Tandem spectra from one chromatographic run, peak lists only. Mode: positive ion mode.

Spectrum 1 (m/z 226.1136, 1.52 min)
226.1144 = 458
216.0537 = 661
213.0836 = 424
209.0549 = 500
207.1079 = 483
207.0507 = 322
204.9622 = 458
193.8804 = 424
167.1094 = 373
164.0629 = 365
151.1166 = 585
149.0588 = 1000
145.9300 = 475
129.0776 = 551
125.0599 = 263
107.0916 = 475
97.0625 = 365

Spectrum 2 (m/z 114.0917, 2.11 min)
114.0919 = 1000
78.0489 = 16

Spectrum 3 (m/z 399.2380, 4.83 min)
385.3276 = 378
318.1342 = 373
307.1924 = 477
227.1305 = 689
211.1285 = 793
209.1529 = 342
193.1164 = 368
177.0887 = 420
167.1058 = 575
165.0953 = 347
155.1436 = 394
153.0934 = 1000
112.0795 = 368
111.0444 = 347
109.1003 = 622
100.0485 = 342
97.0764 = 394
93.8581 = 347

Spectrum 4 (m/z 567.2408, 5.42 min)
567.2402 = 1000
565.3533 = 161
547.3057 = 62
444.2491 = 69
369.1663 = 53
351.1725 = 54
310.2520 = 56
289.1630 = 55
267.2247 = 69
220.0549 = 52
180.1572 = 61
177.1181 = 63
171.1034 = 52
165.0933 = 69
161.1000 = 55
139.0961 = 68
125.0969 = 62
121.0643 = 56

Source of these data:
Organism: Homo sapiens
Instrument: maXis
Material: swab of wallet back
Method: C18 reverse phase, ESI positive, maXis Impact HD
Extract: ethanol-water (1:1)
Title: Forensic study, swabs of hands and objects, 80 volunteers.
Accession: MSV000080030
